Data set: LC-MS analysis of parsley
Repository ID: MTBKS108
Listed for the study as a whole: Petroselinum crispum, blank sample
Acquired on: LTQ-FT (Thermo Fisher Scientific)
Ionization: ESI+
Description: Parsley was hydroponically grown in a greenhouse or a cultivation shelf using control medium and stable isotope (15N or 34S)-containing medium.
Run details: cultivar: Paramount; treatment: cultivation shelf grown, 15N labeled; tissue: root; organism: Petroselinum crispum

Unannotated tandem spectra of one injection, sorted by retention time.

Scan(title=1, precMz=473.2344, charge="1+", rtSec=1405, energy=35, mz=np.array([133.1036,175.0720,208.8407,247.1680,258.8133,265.1013,294.8353,340.3538,341.1660,411.3054]), intensity=np.array([20,6,4,6,14,100,31,6,13,6]))

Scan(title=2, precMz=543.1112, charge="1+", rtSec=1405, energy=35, mz=np.array([233.1546,309.1910,319.1939,336.2562,337.0823,412.1024,413.1794,525.2730]), intensity=np.array([9,12,7,13,100,8,72,13]))

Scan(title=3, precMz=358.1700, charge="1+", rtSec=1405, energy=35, mz=np.array([114.9251,150.1088,163.0798,208.8360,225.9899,258.8433,293.9507,294.9637,314.3284,339.2559]), intensity=np.array([8,4,3,13,2,39,7,100,4,12]))

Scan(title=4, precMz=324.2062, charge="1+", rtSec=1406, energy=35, mz=np.array([212.0745,268.1837]), intensity=np.array([3,100]))

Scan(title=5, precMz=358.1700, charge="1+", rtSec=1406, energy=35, mz=np.array([114.9213,151.1276,179.0102,208.7907,259.7165,294.2306,294.9208,296.0539,297.1893,313.0056]), intensity=np.array([9,5,4,14,9,10,100,21,4,6]))

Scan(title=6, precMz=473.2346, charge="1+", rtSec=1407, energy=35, mz=np.array([133.0494,174.9823,253.0134,258.7173,265.0598,293.2142,294.8600,356.8622,427.1628,455.2551]), intensity=np.array([21,17,5,28,100,4,36,4,10,9]))

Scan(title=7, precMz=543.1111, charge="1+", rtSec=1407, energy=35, mz=np.array([233.1560,309.2090,319.1270,336.2212,337.0891,395.2540,412.4377,413.1807,524.4921,525.3367]), intensity=np.array([6,12,6,12,100,2,18,66,2,11]))

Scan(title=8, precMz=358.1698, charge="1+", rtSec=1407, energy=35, mz=np.array([115.0584,208.8311,226.2358,241.1878,242.2198,257.7632,293.8333,295.1053,339.7262,340.6762]), intensity=np.array([10,15,4,2,2,3,5,80,16,100]))

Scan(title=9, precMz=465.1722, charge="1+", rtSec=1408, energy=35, mz=np.array([171.0349,315.2629,333.1972,447.3111]), intensity=np.array([4,9,100,6]))

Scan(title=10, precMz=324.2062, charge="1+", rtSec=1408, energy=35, mz=np.array([212.0603,268.1929]), intensity=np.array([3,100]))

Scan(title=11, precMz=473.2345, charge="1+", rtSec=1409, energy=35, mz=np.array([133.0673,174.9868,257.8094,259.1522,265.0403,294.9718,340.6852,341.3541,427.0859,455.5548]), intensity=np.array([30,11,4,7,100,19,9,4,9,6]))

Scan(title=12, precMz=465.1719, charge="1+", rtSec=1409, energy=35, mz=np.array([171.0845,315.1701,333.2088,447.3484]), intensity=np.array([6,9,100,8]))

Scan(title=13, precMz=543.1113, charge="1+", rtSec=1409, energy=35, mz=np.array([233.1252,309.1993,319.2203,336.2466,337.0881,412.0827,413.1180,525.3703]), intensity=np.array([7,9,6,10,100,9,70,11]))

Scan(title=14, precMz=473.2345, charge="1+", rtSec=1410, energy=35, mz=np.array([265.0614,266.0947,295.0462,342.0518,345.3629,383.9507,397.3045,432.9993,455.9608,464.9487]), intensity=np.array([100,25,19,12,16,28,12,24,27,12]))

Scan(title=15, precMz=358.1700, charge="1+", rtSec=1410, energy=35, mz=np.array([115.0036,208.8325,226.2539,258.1698,258.8541,293.7738,294.9895,314.3683,316.7930,340.6959]), intensity=np.array([9,8,4,12,27,6,100,3,4,79]))

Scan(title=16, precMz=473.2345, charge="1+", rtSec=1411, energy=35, mz=np.array([133.1194,175.0525,241.1402,265.1050,294.2575,295.0397,340.8602,383.2823,427.2989,455.3979]), intensity=np.array([17,10,5,100,5,20,8,3,3,11]))

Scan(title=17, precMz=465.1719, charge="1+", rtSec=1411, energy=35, mz=np.array([153.0283,170.9985,315.1941,333.1787,447.3017]), intensity=np.array([2,5,9,100,8]))

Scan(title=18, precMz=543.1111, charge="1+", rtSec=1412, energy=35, mz=np.array([233.0369,309.1236,319.1136,336.0875,337.0630,412.2809,413.1245,525.3153]), intensity=np.array([7,12,6,9,100,13,65,13]))

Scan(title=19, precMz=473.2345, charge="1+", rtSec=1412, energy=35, mz=np.array([134.1238,175.1361,258.8615,265.0852,294.8259,341.1273,427.2047,428.2328,455.2871,456.2430]), intensity=np.array([8,10,14,100,19,20,8,9,15,20]))

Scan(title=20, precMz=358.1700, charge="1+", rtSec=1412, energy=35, mz=np.array([115.0065,132.8991,179.0699,195.1905,208.7726,225.9394,257.8910,258.7758,295.1438,314.3487]), intensity=np.array([9,7,6,6,15,6,8,36,100,8]))

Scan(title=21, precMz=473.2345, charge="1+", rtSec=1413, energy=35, mz=np.array([133.0421,175.1922,258.2684,259.0229,265.1019,294.9631,340.7687,455.2734]), intensity=np.array([20,8,5,11,100,22,13,7]))

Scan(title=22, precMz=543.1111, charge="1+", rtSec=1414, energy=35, mz=np.array([233.1284,309.1150,319.0762,336.1451,337.0735,395.1450,412.1516,413.1408,524.3603,525.2607]), intensity=np.array([6,10,7,9,100,3,10,77,2,11]))

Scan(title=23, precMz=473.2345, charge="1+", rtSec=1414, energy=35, mz=np.array([132.9903,134.0644,258.7341,265.1435,266.2215,295.1099,356.1671,411.8137,427.0079,455.5515]), intensity=np.array([21,18,40,100,67,34,16,17,23,15]))

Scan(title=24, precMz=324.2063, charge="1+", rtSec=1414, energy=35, mz=np.array([212.0787,268.1624]), intensity=np.array([3,100]))

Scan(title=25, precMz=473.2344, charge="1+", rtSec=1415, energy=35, mz=np.array([132.9764,175.0830,258.7269,265.1616,276.9135,294.7202,295.3385,340.9414,427.0811,455.2957]), intensity=np.array([22,13,22,100,4,14,10,18,8,5]))

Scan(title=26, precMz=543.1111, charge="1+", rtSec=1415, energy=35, mz=np.array([233.0333,309.1006,319.2092,336.3055,337.1238,395.0379,412.2700,413.1548,525.2863]), intensity=np.array([7,12,5,15,100,2,15,70,12]))

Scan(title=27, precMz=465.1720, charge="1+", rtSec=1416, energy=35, mz=np.array([171.1257,315.3126,333.1586,447.3188]), intensity=np.array([5,9,100,8]))

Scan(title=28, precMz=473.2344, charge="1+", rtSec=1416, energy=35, mz=np.array([133.0961,134.1612,175.9768,265.2798,266.2120,294.9942,295.8965,302.7553,341.0854,415.1883]), intensity=np.array([11,12,12,100,51,11,9,13,27,11]))

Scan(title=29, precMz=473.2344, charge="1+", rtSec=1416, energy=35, mz=np.array([134.1627,175.1137,264.9543,266.0808,295.2444,313.0346,324.9991,342.1284,428.6699,457.1633]), intensity=np.array([62,39,100,95,36,96,34,55,29,70]))

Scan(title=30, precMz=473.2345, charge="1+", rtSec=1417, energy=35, mz=np.array([133.0244,175.1047,184.8249,208.9854,259.1303,264.9857,294.8627,340.6548,427.0804,455.2768]), intensity=np.array([17,10,2,3,6,100,21,14,3,4]))
